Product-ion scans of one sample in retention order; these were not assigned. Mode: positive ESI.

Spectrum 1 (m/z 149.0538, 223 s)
```
105.034 1.00
122.016 0.53
143.008 0.38
143.041 0.37
99.002 0.35
113.017 0.32
130.006 0.26
130.072 0.25
124.059 0.22
```

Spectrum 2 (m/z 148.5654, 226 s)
```
105.035 1.00
122.014 0.43
143.996 0.38
138.869 0.31
97.006 0.30
80.993 0.28
138.028 0.25
138.958 0.25
98.996 0.24
132.009 0.24
124.009 0.17
```

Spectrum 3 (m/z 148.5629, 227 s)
```
122.022 1.00
132.005 1.00
146.034 0.72
105.032 0.62
130.086 0.54
```

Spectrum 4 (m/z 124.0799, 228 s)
```
89.935 1.00
80.048 0.96
118.004 0.96
84.960 0.71
102.971 0.68
```

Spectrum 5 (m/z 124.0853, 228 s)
```
124.087 1.00
121.000 0.05
90.945 0.04
95.052 0.03
```

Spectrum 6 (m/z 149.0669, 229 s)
```
105.033 1.00
106.040 0.31
126.023 0.18
99.001 0.17
122.017 0.14
130.967 0.11
```

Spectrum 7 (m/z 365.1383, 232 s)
```
365.135 1.00
363.215 0.10
236.981 0.09
341.027 0.08
242.990 0.07
315.005 0.07
300.023 0.07
149.015 0.06
293.132 0.06
349.039 0.06
316.979 0.06
279.071 0.05
107.077 0.05
263.072 0.05
268.158 0.05
273.041 0.05
133.999 0.04
262.097 0.04
157.019 0.04
303.193 0.04
349.203 0.04
```

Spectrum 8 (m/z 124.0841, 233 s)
```
124.087 1.00
75.068 0.08
```

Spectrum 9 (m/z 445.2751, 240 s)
```
445.276 1.00
418.027 0.09
443.358 0.09
184.014 0.08
266.986 0.08
176.022 0.08
368.893 0.08
411.151 0.08
216.956 0.07
239.139 0.07
175.090 0.06
164.105 0.06
224.939 0.05
247.020 0.05
266.950 0.05
267.076 0.05
324.896 0.05
237.026 0.05
402.907 0.05
250.918 0.05
273.125 0.05
387.234 0.05
```

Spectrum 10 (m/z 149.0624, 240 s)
```
149.059 1.00
105.033 0.36
138.034 0.12
138.001 0.09
132.004 0.07
122.015 0.07
105.010 0.06
98.975 0.06
126.990 0.05
```

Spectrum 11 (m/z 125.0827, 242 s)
```
84.961 1.00
102.970 0.88
84.944 0.59
83.061 0.51
102.030 0.47
108.042 0.44
102.941 0.42
120.979 0.29
```

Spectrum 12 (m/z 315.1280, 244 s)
```
149.059 1.00
150.062 0.13
105.032 0.12
313.172 0.07
164.980 0.05
96.057 0.05
215.126 0.05
108.089 0.05
247.060 0.05
276.077 0.05
289.032 0.05
180.087 0.04
279.199 0.04
241.150 0.04
220.964 0.04
```

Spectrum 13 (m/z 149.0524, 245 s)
```
105.032 1.00
104.011 0.51
137.007 0.41
132.002 0.40
106.038 0.35
139.917 0.27
```

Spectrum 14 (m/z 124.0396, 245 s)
```
107.026 1.00
102.972 0.92
```

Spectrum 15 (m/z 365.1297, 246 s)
```
336.017 1.00
318.190 0.98
329.105 0.83
179.185 0.78
283.946 0.73
309.989 0.68
252.010 0.66
282.999 0.66
246.075 0.61
121.032 0.59
168.843 0.59
175.111 0.59
286.824 0.59
352.995 0.59
226.004 0.56
275.855 0.56
316.876 0.56
341.045 0.56
210.078 0.54
229.997 0.49
308.027 0.49
363.026 0.49
```

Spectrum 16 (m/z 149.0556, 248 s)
```
149.058 1.00
105.034 0.20
122.019 0.08
88.951 0.08
91.031 0.08
80.888 0.07
106.992 0.07
93.070 0.07
```

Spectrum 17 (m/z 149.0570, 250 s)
```
149.058 1.00
105.036 0.11
130.086 0.10
74.931 0.09
105.960 0.06
```

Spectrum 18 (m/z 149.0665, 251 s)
```
104.008 1.00
107.084 0.93
130.101 0.86
105.033 0.82
122.020 0.82
122.099 0.79
123.971 0.79
132.104 0.75
```

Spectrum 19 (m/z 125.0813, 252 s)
```
125.082 1.00
84.959 0.87
106.007 0.16
115.944 0.12
108.042 0.09
120.983 0.09
```

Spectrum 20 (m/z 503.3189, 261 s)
```
503.317 1.00
333.036 0.11
424.465 0.11
277.019 0.10
318.883 0.09
220.024 0.08
419.021 0.07
115.972 0.07
489.270 0.07
325.122 0.07
205.154 0.07
231.158 0.07
337.216 0.07
366.903 0.07
419.976 0.07
401.193 0.06
375.146 0.06
425.318 0.06
456.125 0.06
480.345 0.06
260.929 0.06
373.418 0.06
```

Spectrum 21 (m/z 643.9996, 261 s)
```
337.110 1.00
441.160 0.48
132.994 0.47
427.070 0.45
265.903 0.42
97.054 0.39
195.023 0.39
308.149 0.39
368.212 0.39
534.070 0.38
470.847 0.36
203.995 0.35
555.952 0.35
584.257 0.35
119.034 0.33
260.930 0.33
261.973 0.33
320.881 0.32
470.929 0.32
477.210 0.32
501.022 0.32
479.119 0.30
```

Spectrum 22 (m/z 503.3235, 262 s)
```
503.321 1.00
453.992 0.14
165.010 0.12
243.060 0.12
398.035 0.11
301.947 0.10
144.014 0.10
105.035 0.10
391.000 0.10
305.048 0.09
319.011 0.09
157.073 0.09
401.979 0.09
233.172 0.09
262.993 0.09
415.051 0.09
280.160 0.08
135.120 0.08
447.156 0.08
469.212 0.08
192.917 0.08
208.916 0.08
```

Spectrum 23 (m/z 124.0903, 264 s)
```
124.088 1.00
84.961 0.12
83.058 0.07
79.054 0.05
120.979 0.04
109.064 0.04
118.020 0.03
```

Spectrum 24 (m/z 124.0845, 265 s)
```
124.086 1.00
84.046 0.08
107.060 0.06
83.061 0.05
84.959 0.05
114.964 0.03
```

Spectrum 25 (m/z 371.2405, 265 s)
```
371.244 1.00
358.012 0.15
149.049 0.11
369.185 0.10
369.247 0.10
308.099 0.10
350.018 0.10
311.190 0.09
262.048 0.09
369.332 0.09
245.153 0.08
272.240 0.08
347.997 0.08
349.231 0.08
220.025 0.08
244.972 0.08
248.162 0.07
258.991 0.07
312.912 0.07
333.209 0.07
324.011 0.07
99.987 0.06
```

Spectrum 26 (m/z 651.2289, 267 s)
```
337.105 1.00
338.113 0.55
279.013 0.13
339.125 0.12
407.392 0.12
649.079 0.12
226.024 0.10
604.007 0.10
565.908 0.09
485.046 0.09
533.051 0.09
593.099 0.08
519.981 0.08
320.956 0.07
446.168 0.07
501.031 0.07
527.036 0.07
548.878 0.07
486.923 0.07
520.944 0.07
546.939 0.07
200.874 0.07
```

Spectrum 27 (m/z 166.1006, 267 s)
```
84.960 1.00
124.087 0.95
143.998 0.64
162.004 0.44
125.090 0.39
125.987 0.28
149.087 0.21
120.991 0.20
149.123 0.19
142.982 0.18
159.001 0.18
156.063 0.16
155.108 0.15
136.045 0.13
138.995 0.13
142.966 0.13
148.085 0.13
```

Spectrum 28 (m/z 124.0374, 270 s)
```
124.040 1.00
99.007 0.52
```

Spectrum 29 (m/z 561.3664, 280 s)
```
233.196 1.00
193.960 0.95
299.016 0.86
479.134 0.77
377.089 0.74
462.926 0.70
117.088 0.67
298.897 0.65
365.064 0.65
394.389 0.63
149.092 0.60
286.894 0.60
523.112 0.60
111.048 0.58
469.978 0.58
196.943 0.56
474.488 0.56
481.516 0.56
226.022 0.53
462.894 0.53
144.110 0.51
275.057 0.49
```

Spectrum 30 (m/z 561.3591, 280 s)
```
561.360 1.00
502.598 0.10
558.421 0.08
143.051 0.08
473.942 0.07
269.981 0.07
211.031 0.07
525.431 0.07
508.966 0.06
160.989 0.06
352.973 0.06
355.139 0.06
475.186 0.06
367.894 0.06
518.977 0.06
529.709 0.06
541.425 0.06
225.041 0.05
349.250 0.05
504.057 0.05
207.057 0.05
212.174 0.05
```

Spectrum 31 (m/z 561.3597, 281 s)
```
561.360 1.00
350.887 0.10
470.557 0.10
231.025 0.08
559.308 0.08
278.835 0.07
363.833 0.07
400.046 0.07
505.329 0.07
238.890 0.07
356.660 0.07
443.507 0.07
527.915 0.07
218.997 0.06
316.864 0.06
99.079 0.06
366.985 0.06
425.878 0.06
392.408 0.06
430.999 0.06
538.019 0.06
196.024 0.05
```

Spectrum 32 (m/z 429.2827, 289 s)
```
429.281 1.00
389.192 0.12
177.022 0.07
215.027 0.07
115.072 0.07
160.118 0.07
411.172 0.07
213.981 0.06
213.093 0.06
274.037 0.06
143.073 0.06
102.093 0.06
400.181 0.06
156.969 0.05
170.029 0.05
216.955 0.05
250.946 0.05
285.183 0.05
337.904 0.05
348.936 0.05
372.026 0.05
123.119 0.05
```

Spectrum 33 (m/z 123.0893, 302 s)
```
123.090 1.00
113.964 0.41
113.037 0.30
```

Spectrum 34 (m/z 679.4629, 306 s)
```
679.467 1.00
365.136 0.21
337.103 0.16
538.517 0.16
289.146 0.08
578.435 0.07
141.067 0.07
136.910 0.06
539.028 0.06
392.058 0.06
614.941 0.06
190.098 0.05
267.013 0.05
403.027 0.05
531.083 0.05
589.216 0.05
512.056 0.05
155.011 0.05
365.016 0.05
605.278 0.05
365.060 0.05
490.806 0.05
```

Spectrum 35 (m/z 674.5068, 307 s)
```
674.499 1.00
657.499 0.34
611.146 0.31
657.461 0.19
117.092 0.18
538.517 0.18
283.090 0.17
231.147 0.15
440.785 0.15
621.553 0.14
657.309 0.14
172.786 0.14
197.016 0.14
671.306 0.14
135.099 0.13
632.929 0.13
337.106 0.13
349.256 0.13
605.965 0.13
614.895 0.13
292.216 0.12
508.658 0.12
```

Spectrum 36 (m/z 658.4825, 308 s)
```
117.091 1.00
175.137 0.61
233.171 0.16
648.660 0.15
408.313 0.11
173.124 0.10
349.100 0.10
207.009 0.10
534.870 0.10
582.962 0.10
133.087 0.10
102.097 0.09
231.162 0.09
154.054 0.09
80.950 0.08
176.138 0.08
224.966 0.08
234.178 0.08
504.997 0.08
201.024 0.08
239.033 0.08
291.198 0.08
```

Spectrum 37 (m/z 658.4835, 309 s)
```
175.132 1.00
117.092 0.90
233.174 0.21
118.096 0.14
349.258 0.13
177.133 0.12
337.106 0.11
502.547 0.10
291.224 0.10
187.154 0.09
580.812 0.09
658.482 0.09
291.202 0.09
617.968 0.08
158.125 0.08
246.956 0.07
474.522 0.07
323.930 0.06
350.153 0.06
147.118 0.06
344.888 0.06
615.009 0.06
```

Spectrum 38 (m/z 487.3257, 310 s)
```
487.326 1.00
353.021 0.08
452.982 0.07
173.016 0.07
307.950 0.06
139.946 0.06
299.143 0.06
441.160 0.06
182.999 0.06
440.991 0.06
477.870 0.06
125.031 0.06
203.147 0.06
245.070 0.06
336.905 0.06
379.220 0.05
458.524 0.05
467.850 0.05
241.108 0.05
451.201 0.05
166.084 0.05
303.146 0.05
```

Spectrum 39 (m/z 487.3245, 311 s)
```
487.327 1.00
353.111 0.09
140.002 0.09
354.332 0.06
388.914 0.06
349.242 0.05
382.017 0.05
162.083 0.05
279.167 0.05
398.010 0.05
254.952 0.05
206.071 0.05
360.941 0.05
434.103 0.05
371.911 0.05
427.184 0.04
432.197 0.04
448.987 0.04
468.363 0.04
143.116 0.04
145.086 0.04
178.051 0.04
```

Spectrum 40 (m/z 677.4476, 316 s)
```
677.449 1.00
365.139 0.20
136.077 0.13
337.084 0.12
168.962 0.11
117.087 0.09
569.056 0.09
345.207 0.09
455.107 0.09
500.972 0.09
393.889 0.09
521.924 0.09
304.999 0.08
588.892 0.08
675.354 0.08
614.946 0.08
451.218 0.08
674.492 0.08
627.562 0.07
488.023 0.07
645.524 0.07
193.148 0.07
```

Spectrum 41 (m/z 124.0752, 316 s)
```
79.054 1.00
112.029 0.81
```

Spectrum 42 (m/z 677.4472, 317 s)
```
677.437 1.00
337.108 0.24
365.137 0.20
538.514 0.13
184.073 0.10
658.483 0.07
312.194 0.07
419.231 0.06
539.537 0.06
363.147 0.06
266.055 0.06
443.031 0.06
555.040 0.05
502.828 0.05
592.635 0.05
147.022 0.05
553.260 0.05
142.072 0.05
194.118 0.05
323.232 0.05
594.080 0.05
674.367 0.05
```

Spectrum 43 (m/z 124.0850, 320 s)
```
124.087 1.00
107.065 0.03
113.969 0.03
```

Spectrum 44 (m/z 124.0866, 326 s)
```
124.086 1.00
84.035 0.03
```

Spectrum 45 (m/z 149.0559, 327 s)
```
105.031 1.00
130.083 0.96
131.980 0.69
```

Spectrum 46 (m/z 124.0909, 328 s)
```
124.087 1.00
97.063 0.05
83.059 0.04
```

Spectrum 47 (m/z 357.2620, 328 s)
```
357.262 1.00
163.076 0.17
256.161 0.14
355.274 0.12
235.933 0.11
355.180 0.11
179.108 0.08
343.046 0.08
133.102 0.08
268.054 0.08
299.256 0.07
314.193 0.07
291.963 0.07
341.254 0.07
268.952 0.07
309.024 0.07
194.905 0.06
328.864 0.06
206.974 0.06
289.930 0.06
342.253 0.06
```

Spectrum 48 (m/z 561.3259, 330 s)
```
561.330 1.00
163.045 0.13
124.992 0.11
158.101 0.11
277.025 0.10
491.133 0.10
498.250 0.09
149.024 0.09
179.019 0.09
245.938 0.09
462.096 0.09
205.106 0.08
396.995 0.08
482.534 0.08
448.041 0.07
515.289 0.07
559.402 0.07
264.258 0.06
321.978 0.06
```

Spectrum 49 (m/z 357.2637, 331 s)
```
357.262 1.00
79.028 0.11
318.380 0.07
218.936 0.07
141.059 0.06
355.248 0.06
306.983 0.05
260.975 0.05
288.919 0.05
83.024 0.05
175.112 0.05
196.980 0.05
291.051 0.05
222.987 0.05
158.043 0.04
109.067 0.04
184.069 0.04
306.916 0.04
322.275 0.04
205.010 0.04
312.024 0.04
121.098 0.04
```

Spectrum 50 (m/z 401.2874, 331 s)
```
401.285 1.00
399.308 0.13
125.034 0.10
391.024 0.07
192.891 0.06
371.943 0.06
162.012 0.06
211.134 0.05
149.062 0.05
253.156 0.05
380.892 0.05
255.031 0.05
271.020 0.05
347.247 0.05
237.013 0.05
242.777 0.05
303.927 0.05
336.984 0.05
269.084 0.04
367.997 0.04
398.026 0.04
314.947 0.04
```

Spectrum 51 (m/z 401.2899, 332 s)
```
401.289 1.00
399.311 0.15
115.958 0.07
282.143 0.07
227.958 0.06
337.014 0.06
201.058 0.06
265.943 0.06
141.017 0.06
241.218 0.06
361.020 0.05
325.225 0.05
181.122 0.05
214.104 0.05
281.136 0.05
215.028 0.05
253.963 0.05
256.889 0.05
325.168 0.05
156.018 0.04
392.984 0.04
361.178 0.04
```

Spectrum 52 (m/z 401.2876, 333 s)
```
401.285 1.00
399.310 0.20
197.015 0.08
353.301 0.07
291.100 0.07
345.764 0.07
332.866 0.07
372.134 0.06
359.148 0.06
156.967 0.06
204.108 0.06
215.029 0.06
117.070 0.05
337.974 0.05
376.831 0.05
115.958 0.05
200.170 0.05
296.286 0.05
297.110 0.05
358.297 0.05
136.062 0.05
155.072 0.05
```

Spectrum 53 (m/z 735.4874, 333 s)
```
735.492 1.00
589.343 0.11
270.008 0.10
326.065 0.09
373.200 0.09
410.104 0.09
161.995 0.09
273.236 0.09
307.954 0.09
729.052 0.09
466.201 0.08
184.070 0.08
449.042 0.08
639.751 0.08
140.024 0.08
547.347 0.08
585.021 0.07
258.981 0.07
416.936 0.07
477.896 0.07
648.937 0.07
705.982 0.07
```

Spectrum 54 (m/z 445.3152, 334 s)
```
445.317 1.00
382.016 0.11
97.063 0.10
435.791 0.10
443.001 0.10
267.153 0.09
346.119 0.09
443.039 0.09
133.102 0.09
425.507 0.09
437.924 0.09
341.187 0.08
386.680 0.08
391.970 0.08
434.520 0.08
281.137 0.07
99.989 0.07
177.025 0.07
343.157 0.07
393.002 0.07
173.011 0.07
333.003 0.07
```

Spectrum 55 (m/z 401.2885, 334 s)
```
401.289 1.00
399.308 0.12
372.908 0.06
187.030 0.06
399.191 0.06
222.954 0.05
367.255 0.05
169.008 0.05
232.044 0.05
312.900 0.05
399.088 0.05
272.118 0.05
331.223 0.05
149.058 0.04
239.028 0.04
312.019 0.04
349.105 0.04
359.367 0.04
331.952 0.04
311.943 0.03
346.004 0.03
361.152 0.03
```

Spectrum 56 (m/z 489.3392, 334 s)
```
489.338 1.00
293.026 0.16
487.400 0.15
250.114 0.14
382.943 0.12
313.241 0.11
256.049 0.10
454.990 0.10
265.998 0.09
368.956 0.09
394.249 0.08
486.261 0.08
283.126 0.08
350.885 0.07
189.012 0.07
305.131 0.07
313.205 0.07
344.843 0.07
451.291 0.07
398.735 0.06
395.348 0.06
444.224 0.06
```

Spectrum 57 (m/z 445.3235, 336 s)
```
420.052 1.00
433.017 0.89
148.998 0.79
441.978 0.79
151.977 0.76
321.022 0.74
343.024 0.74
380.085 0.74
84.043 0.71
337.104 0.68
351.102 0.68
290.997 0.66
297.107 0.66
328.945 0.66
358.851 0.66
179.002 0.63
411.045 0.63
196.028 0.61
80.945 0.58
302.029 0.58
416.964 0.58
243.933 0.55
```

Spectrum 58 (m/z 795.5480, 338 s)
```
795.548 1.00
448.882 0.07
394.962 0.06
532.175 0.06
753.047 0.06
786.303 0.06
619.494 0.06
532.778 0.05
184.077 0.05
185.125 0.05
494.814 0.05
511.175 0.05
564.206 0.05
792.629 0.05
650.965 0.05
786.910 0.05
505.216 0.05
534.959 0.05
536.124 0.05
550.482 0.05
626.288 0.05
756.061 0.05
```

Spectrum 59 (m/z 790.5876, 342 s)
```
790.583 1.00
184.072 0.23
773.568 0.19
117.091 0.15
175.133 0.14
515.152 0.12
696.821 0.12
390.039 0.12
87.045 0.11
99.080 0.10
416.915 0.10
120.986 0.10
233.109 0.09
240.140 0.09
295.157 0.09
455.873 0.09
592.422 0.08
173.084 0.08
291.205 0.08
325.006 0.08
408.946 0.08
543.989 0.08
```

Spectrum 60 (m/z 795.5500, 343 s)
```
795.546 1.00
250.888 0.04
688.803 0.04
233.173 0.04
317.694 0.04
708.774 0.04
538.512 0.03
791.891 0.03
184.076 0.03
379.075 0.03
335.189 0.03
303.957 0.02
491.307 0.02
207.029 0.02
274.880 0.02
365.053 0.02
225.907 0.02
537.521 0.02
328.835 0.02
646.469 0.02
722.010 0.02
791.360 0.02
```

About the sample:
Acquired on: impact
Run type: blank
Method: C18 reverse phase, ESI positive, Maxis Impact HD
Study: Malawi Legume Study
MassIVE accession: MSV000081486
